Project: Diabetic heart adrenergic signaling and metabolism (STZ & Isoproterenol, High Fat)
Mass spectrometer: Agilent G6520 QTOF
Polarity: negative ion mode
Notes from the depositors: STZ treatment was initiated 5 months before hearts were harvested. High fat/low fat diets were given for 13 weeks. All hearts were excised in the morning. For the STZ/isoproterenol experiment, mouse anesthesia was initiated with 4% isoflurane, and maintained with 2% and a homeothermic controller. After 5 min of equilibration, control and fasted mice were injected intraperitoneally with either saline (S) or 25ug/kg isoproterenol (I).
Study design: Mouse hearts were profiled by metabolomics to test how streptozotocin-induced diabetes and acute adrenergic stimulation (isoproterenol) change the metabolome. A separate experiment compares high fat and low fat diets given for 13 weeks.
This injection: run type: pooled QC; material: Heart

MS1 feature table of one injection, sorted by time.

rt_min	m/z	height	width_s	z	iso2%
10.17	357.824	1.6e3	28	-	-
10.17	248.826	1.6e3	27	-	-
10.18	214.030	2.5e3	17	-	-
10.18	820.542	1.4e3	57	-	-
10.18	721.477	1.2e3	29	-	-
10.18	239.912	9.4e2	15	-	-
10.18	195.800	9.1e2	14	-	-
10.20	181.999	2.2e3	14	-	-
10.22	792.550	1.2e3	23	-	-
10.22	959.939	1.2e3	13	-	-
10.22	137.027	1.1e3	37	-	-
10.22	231.120	9.2e2	22	-	-
10.25	805.473	1.6e3	19	1	-
10.25	798.514	9.8e2	15	-	-
10.25	415.782	9.1e2	25	-	-
10.25	469.081	8.4e2	6	-	-
10.27	235.028	3.2e3	19	-	-
10.27	360.111	1.4e3	12	-	-
10.27	769.500	1.1e3	15	-	-
10.28	249.028	9.7e2	10	-	-
10.28	271.989	9.3e2	16	-	-
10.28	770.500	8.9e2	27	-	-
10.28	295.072	8.5e2	13	-	-
10.30	764.489	4.0e3	222	-	-
10.30	136.884	2.0e3	32	-	-
10.30	272.785	1.8e3	8	-	-
10.30	851.468	1.4e3	31	-	-
10.30	848.464	1.2e3	39	-	-
10.30	700.457	1.2e3	19	-	-
10.30	345.076	9.9e2	23	-	-
10.30	384.701	9.2e2	19	-	-
10.30	152.924	9.1e2	10	-	-
10.32	928.491	2.6e3	25	-	-
10.32	443.115	1.9e3	35	-	-
10.32	795.527	1.7e3	28	-	-
10.32	154.872	1.5e3	26	-	-
10.32	649.437	1.5e3	16	-	-
10.32	562.569	1.4e3	14	-	-
10.32	209.014	1.3e3	9	-	-
10.32	885.505	1.0e3	31	-	-
10.32	163.015	1.0e3	11	-	-
10.32	930.482	8.9e2	10	-	-
10.33	247.029	3.2e3	21	-	-
10.33	833.493	2.8e3	34	1	20
10.33	774.509	2.3e3	28	1	-
10.33	821.454	1.9e3	17	-	-
10.33	765.519	1.7e3	33	-	-
10.33	986.446	1.6e3	25	1	-
10.33	768.509	1.4e3	33	-	-
10.33	852.473	1.2e3	16	-	-
10.33	444.117	1.1e3	11	-	-
10.33	878.401	1.0e3	23	-	-
10.33	212.830	9.9e2	22	-	-
10.35	441.114	3.4e3	78	-	-
10.35	926.493	3.2e3	23	-	-
10.35	251.100	2.2e3	12	-	-
10.35	135.023	1.7e3	12	-	-
10.35	367.227	1.1e3	22	-	-
10.35	1044.401	1.0e3	21	1	56
10.35	558.575	9.9e2	12	-	-
10.35	823.466	9.9e2	14	-	-
10.37	150.878	4.5e3	26	-	-
10.37	859.505	3.6e3	32	1	21
10.37	326.745	2.1e3	18	-	-
10.37	210.832	2.0e3	16	-	-
10.37	283.068	1.9e3	4	-	-
10.37	959.948	1.4e3	41	-	-
10.37	504.613	1.2e3	17	-	-
10.37	852.481	1.2e3	24	1	-
10.37	384.706	1.0e3	8	-	-
10.37	807.458	1.0e3	35	-	-
10.37	247.105	1.0e3	9	-	-
10.37	198.945	9.9e2	14	-	-
10.37	386.700	8.9e2	15	-	-
10.38	152.875	4.2e3	26	-	-
10.38	232.108	3.5e3	8	-	-
10.38	794.524	3.2e3	35	-	-
10.38	258.909	2.8e3	14	-	-
10.38	699.454	2.6e3	17	-	-
10.38	797.512	1.8e3	27	-	-
10.38	442.659	1.7e3	15	-	-
10.38	208.835	1.3e3	23	-	-
10.38	701.459	1.2e3	16	-	-
10.38	847.488	1.1e3	5	-	-
10.38	336.080	1.1e3	7	-	-
10.38	162.830	8.6e2	16	-	-
10.40	773.505	4.5e3	30	-	-
10.40	328.743	2.3e3	16	-	-
10.40	272.782	2.2e3	15	-	-
10.40	444.657	1.9e3	15	-	-
10.40	822.449	1.8e3	35	-	-
10.40	927.495	1.8e3	27	-	-
10.40	560.571	1.6e3	17	-	-
10.40	929.490	1.6e3	27	1	-
10.40	796.520	1.6e3	27	-	-
10.40	208.923	1.5e3	14	-	-
10.40	213.041	1.3e3	11	-	-
10.40	324.750	1.2e3	18	-	-
10.40	312.896	1.2e3	13	-	-
10.40	446.654	1.2e3	16	-	-
10.40	500.617	1.2e3	17	-	-
10.40	394.087	1.0e3	11	-	-
10.40	880.401	8.8e2	14	-	-
10.40	791.542	8.8e2	16	-	-
10.40	245.102	8.6e2	6	-	-
10.40	564.568	8.5e2	15	-	-
10.42	820.443	3.2e3	35	-	-
10.42	195.033	2.4e3	12	-	-
10.42	502.613	1.9e3	17	-	-
10.42	215.024	1.7e3	19	-	-
10.42	984.449	1.5e3	20	-	-
10.42	872.531	1.5e3	41	-	-
10.42	217.107	1.4e3	12	-	-
10.42	301.034	1.3e3	10	-	-
10.42	442.119	1.3e3	31	-	-
10.42	212.827	9.8e2	19	-	-
10.42	330.740	8.9e2	15	-	-
10.43	395.085	3.6e3	13	-	-
10.43	421.210	2.4e3	32	-	-
10.43	469.084	1.7e3	15	-	-
10.43	304.086	1.5e3	9	-	-
10.43	254.023	1.4e3	7	-	-
10.43	249.024	1.3e3	23	-	-
10.43	325.021	1.2e3	14	-	-
10.43	96.916	1.1e3	21	-	-
10.43	232.914	1.0e3	11	-	-
10.43	160.833	8.9e2	18	-	-
10.45	283.059	1.8e3	8	-	-
10.45	197.798	9.5e2	32	-	-
10.46	269.964	1.2e3	18	-	-
10.46	252.819	1.0e3	11	-	-
10.48	846.504	4.8e3	5	1	-
10.48	258.836	3.2e3	25	-	-
10.48	270.964	2.7e3	12	-	-
10.48	316.794	1.1e3	7	-	-
10.50	198.882	3.5e3	32	-	-
10.50	256.839	3.3e3	33	-	-
10.50	243.057	1.9e3	7	-	-
10.50	314.797	1.3e3	7	-	-
10.51	205.004	9.0e2	7	-	-
10.51	404.790	8.7e2	20	-	-
10.51	260.832	8.6e2	8	-	-
10.53	238.874	3.1e3	34	-	-
10.53	200.879	2.2e3	43	-	-
10.53	176.974	1.4e3	15	-	-
10.53	503.157	1.3e3	9	-	-
10.53	164.969	1.1e3	8	-	-
10.53	769.478	9.2e2	19	1	-
10.53	246.969	8.8e2	8	-	-
10.55	180.917	3.1e3	49	-	-
10.55	304.844	2.6e3	31	-	-
10.55	248.883	2.1e3	37	-	-
10.55	240.871	1.9e3	38	-	-
10.55	362.802	1.6e3	25	-	-
10.55	182.914	1.4e3	16	-	-
10.55	283.054	1.0e3	11	-	-
10.55	364.799	9.2e2	33	-	-
10.55	204.958	8.6e2	13	-	-
10.56	352.849	2.3e3	13	-	-
10.56	294.891	2.2e3	30	-	-
10.56	344.836	1.8e3	10	-	-
10.56	256.952	1.1e3	12	-	-
10.56	232.990	1.0e3	20	-	-
10.56	468.763	9.0e2	22	-	-
10.56	204.903	8.6e2	8	-	-
10.58	228.921	3.6e3	37	-	-
10.58	846.471	1.6e3	5	1	-
10.58	334.882	1.2e3	11	-	-
10.58	392.839	1.2e3	7	-	-
10.58	400.850	1.2e3	13	-	-
10.58	212.013	1.1e3	11	-	-
10.58	458.808	9.1e2	11	-	-
10.58	412.802	8.8e2	25	-	-
10.60	286.878	2.8e3	31	-	-
10.60	72.989	1.1e3	14	-	-
10.61	87.003	4.5e3	17	-	-
10.61	150.991	3.1e3	17	-	-
10.61	306.841	1.8e3	30	-	-
10.61	206.983	1.7e3	16	-	-
10.61	410.804	1.4e3	15	-	-
10.61	346.834	1.1e3	25	-	-
10.63	216.962	3.0e3	11	-	-
10.63	190.984	1.8e3	18	-	-
10.63	306.990	1.2e3	11	-	-
10.63	168.999	1.2e3	17	-	-
10.63	236.017	1.1e3	8	-	-
10.63	288.876	1.1e3	28	-	-
10.63	450.797	9.4e2	12	-	-
10.65	168.955	2.3e3	16	-	-
10.65	144.960	1.5e3	13	-	-
10.65	392.841	1.0e3	18	-	-
10.65	252.939	8.8e2	5	-	-
10.65	274.918	8.3e2	12	-	-
10.66	208.949	1.9e3	15	-	-
10.66	172.013	1.6e3	11	-	-
10.66	848.565	1.5e3	16	1	-
10.66	874.500	1.2e3	18	1	-
10.66	294.018	1.1e3	7	-	-
10.66	214.946	1.1e3	18	-	-
10.66	397.057	9.4e2	9	-	-
10.68	129.010	4.2e3	23	-	-
10.68	214.037	3.6e3	26	-	-
10.68	244.990	2.2e3	13	-	-
10.68	143.044	1.9e3	15	-	-
10.68	166.941	1.7e3	12	-	-
10.68	898.588	1.3e3	17	1	-
10.68	280.969	1.3e3	16	-	-
10.68	306.994	1.1e3	6	-	-
10.68	236.012	1.1e3	14	-	-
10.68	170.953	1.0e3	12	-	-
10.68	980.535	9.6e2	4	-	-
10.70	130.043	1.4e3	12	-	-
10.70	280.965	1.4e3	17	-	-
10.70	201.154	1.0e3	9	-	-
10.70	335.019	9.4e2	11	-	-
10.70	271.991	8.4e2	14	-	-
10.71	313.040	1.2e3	8	-	-
10.71	260.832	9.5e2	5	-	-
10.73	806.444	8.5e2	7	1	-
10.76	422.755	8.8e2	26	-	-
10.78	279.053	1.9e3	11	-	-
10.78	134.039	1.4e3	18	-	-
10.78	344.834	1.0e3	5	-	-
10.78	183.953	9.0e2	13	-	-
10.78	172.010	8.9e2	5	-	-
10.80	217.040	2.7e3	6	-	-
10.80	286.049	1.7e3	6	-	-
10.80	167.030	1.1e3	7	-	-
10.80	503.153	1.0e3	15	1	-
10.80	245.076	8.8e2	8	-	-
10.81	137.028	3.0e3	8	-	-
10.81	845.516	2.6e3	8	-	-
10.81	846.485	1.8e3	48	-	-
10.81	204.959	1.0e3	11	-	-
10.83	383.099	3.3e3	19	1	-
10.83	174.008	2.4e3	8	-	-
10.83	302.043	1.3e3	11	-	-
10.83	848.459	9.1e2	22	-	-
10.85	134.887	2.5e3	94	-	-
10.85	302.119	1.3e3	6	-	-
10.85	344.837	1.2e3	20	-	-
10.85	99.002	1.2e3	10	-	-
10.85	847.474	1.1e3	11	-	-
10.85	834.501	9.2e2	40	-	-
10.86	150.014	1.6e3	9	-	-
10.86	164.969	1.4e3	46	-	-
10.86	198.950	1.1e3	46	-	-
10.86	248.960	9.9e2	61	-	-
10.90	878.560	1.5e3	11	1	23
10.90	204.903	1.3e3	39	-	-
10.90	896.565	1.2e3	61	-	-
10.90	443.110	1.0e3	23	-	-
10.90	784.462	9.6e2	61	-	-
10.91	160.053	2.3e3	9	-	-
10.91	844.524	2.0e3	11	-	-
10.91	163.051	1.0e3	12	-	-
10.91	258.068	8.8e2	11	-	-
10.93	180.996	1.4e3	33	-	-
10.93	821.542	1.0e3	37	-	-
10.95	162.951	1.6e3	30	-	-
10.96	207.059	2.4e3	193	-	-
10.96	558.343	1.7e3	14	1	-
10.96	256.224	1.2e3	78	-	-
10.96	829.479	1.2e3	47	1	49
10.96	679.251	9.5e2	8	-	-
10.96	419.079	9.0e2	13	-	-
10.98	315.110	1.8e3	11	-	-
10.98	262.056	1.6e3	13	-	-
10.98	334.007	1.4e3	10	-	-
10.98	300.026	1.4e3	14	-	-
10.98	116.028	1.2e3	18	-	-
10.98	320.013	1.1e3	11	-	-
10.98	459.181	1.0e3	5	-	-
10.98	355.989	9.5e2	10	-	-
10.98	373.114	9.5e2	11	-	-
11.00	444.187	4.0e3	7	-	-
11.00	298.031	2.9e3	11	-	-
11.00	300.093	2.9e3	11	-	-
11.00	548.157	2.6e3	7	-	-
11.00	974.583	2.6e3	15	1	22
11.00	225.082	2.0e3	5	-	-
11.00	176.974	1.7e3	74	-	-
11.00	304.054	1.6e3	12	1	-
11.00	336.005	1.1e3	11	-	-
11.00	216.076	1.0e3	11	-	-
11.00	632.227	9.9e2	9	1	-
11.01	321.067	4.6e3	14	-	-
11.01	116.960	2.6e3	170	-	-
11.01	451.159	1.8e3	10	-	-
11.01	172.070	9.3e2	7	-	-
11.01	847.464	9.1e2	13	-	-
11.03	821.442	1.0e3	37	-	-
11.03	138.009	1.0e3	11	-	-
11.05	239.103	4.0e3	18	-	-
11.05	400.039	1.2e3	14	-	-
11.06	864.544	1.5e3	65	-	-
11.06	810.480	8.9e2	29	-	-
11.06	118.962	8.5e2	15	-	-
11.08	805.454	1.1e3	17	-	-
11.08	197.798	1.0e3	19	-	-
11.11	217.107	2.4e3	13	-	-
11.11	405.142	1.2e3	11	-	-
11.14	701.166	1.0e3	24	-	-
11.19	185.984	2.5e3	7	-	-
11.19	207.966	1.9e3	7	-	-
11.19	111.012	1.2e3	8	-	-
11.19	805.455	9.5e2	34	-	-
11.19	187.982	9.0e2	9	-	-
11.21	190.000	8.8e2	10	-	-
11.23	833.496	2.0e3	61	-	-
11.23	443.116	9.1e2	8	-	-
11.24	819.562	2.2e3	150	-	-
11.26	322.067	1.4e3	12	-	-
11.28	749.496	3.0e3	65	-	-
11.28	421.209	1.3e3	58	-	-
11.28	280.223	1.1e3	70	-	-
11.28	810.471	9.0e2	16	-	-
11.29	820.544	1.9e3	38	-	-
11.29	797.509	8.7e2	67	-	-
11.31	307.095	1.8e3	13	-	-
11.31	470.087	1.5e3	29	1	-
11.33	844.535	2.0e3	98	-	-
11.34	765.499	1.3e3	50	-	-
11.38	468.086	1.7e3	33	-	-
11.39	233.044	1.4e3	25	-	-
11.39	834.490	8.5e2	16	1	-
11.41	451.073	3.5e3	49	-	-
11.41	195.075	2.0e3	24	-	-
11.41	628.522	1.4e3	44	-	-
11.41	253.033	8.9e2	19	-	-
11.43	231.052	2.9e3	24	-	-
11.43	792.546	1.6e3	135	1	-
11.43	470.082	1.1e3	9	-	-
11.43	796.520	1.0e3	60	-	-
11.43	821.544	1.0e3	15	-	-
11.46	774.505	1.6e3	96	1	-
11.46	860.501	1.2e3	97	-	-
11.46	872.533	9.2e2	44	-	-
11.48	103.033	4.2e3	11	-	-
11.48	178.050	1.2e3	27	-	-
11.48	845.535	1.1e3	19	-	-
11.48	822.438	9.0e2	42	-	-
11.49	834.497	9.1e2	10	-	-
11.51	146.038	2.4e3	11	-	-
11.51	795.526	1.6e3	98	-	-
11.51	443.114	1.1e3	34	-	-
11.51	635.191	1.1e3	10	-	-
11.51	450.076	8.7e2	35	-	-
11.53	247.030	1.4e3	22	-	-
11.53	256.842	1.1e3	14	-	-
11.53	765.508	1.0e3	11	-	-
11.53	779.455	8.4e2	18	-	-
11.56	198.884	1.7e3	21	-	-
11.56	247.034	1.2e3	21	-	-
11.59	147.058	4.4e3	15	-	-
11.59	229.999	9.8e2	9	-	-
11.59	203.056	8.5e2	11	-	-
11.61	818.559	4.1e3	139	-	-
11.61	230.137	1.3e3	20	-	-
11.61	519.090	1.1e3	39	-	-
11.63	820.543	2.2e3	113	-	-
11.64	187.062	4.1e3	10	-	-
11.64	197.796	1.3e3	40	-	-
11.64	845.527	1.1e3	25	-	-
11.66	204.076	1.8e3	15	-	-
11.66	195.800	1.0e3	72	-	-
11.66	249.022	8.6e2	11	-	-
11.68	391.052	8.4e2	34	-	-
11.71	189.077	1.8e3	23	-	-
11.71	820.437	1.1e3	11	-	-
11.74	262.861	1.4e3	12	-	-
11.74	896.563	9.4e2	39	-	-
11.74	105.013	8.4e2	10	-	-
11.76	793.548	1.1e3	37	-	-
11.77	846.501	1.1e3	14	-	-
11.79	283.044	1.3e3	18	-	-
11.79	110.065	1.1e3	21	-	-
11.81	153.021	1.1e3	14	-	-
11.81	325.019	8.7e2	28	-	-
11.81	285.038	8.6e2	9	-	-
11.82	196.890	9.7e2	22	-	-
11.82	244.897	8.9e2	11	-	-
11.82	864.533	8.6e2	5	-	-
11.86	172.998	4.7e3	12	-	-
11.86	230.963	8.4e2	11	-	-
11.87	180.934	8.9e2	17	-	-
11.89	188.970	2.4e3	15	-	-
11.89	208.974	1.5e3	12	-	-
11.91	263.042	9.3e2	27	-	-
11.94	262.859	1.4e3	33	-	-
12.01	860.487	1.0e3	46	-	-
12.02	326.839	1.0e3	26	-	-
12.04	204.903	4.1e3	135	-	-
12.04	172.948	2.6e3	79	-	-
12.04	188.924	1.3e3	27	-	-
12.04	214.857	1.1e3	20	-	-
12.06	443.117	1.0e3	8	-	-
12.06	179.046	9.4e2	9	-	-
12.06	270.827	8.3e2	25	-	-
12.07	336.794	1.2e3	38	-	-
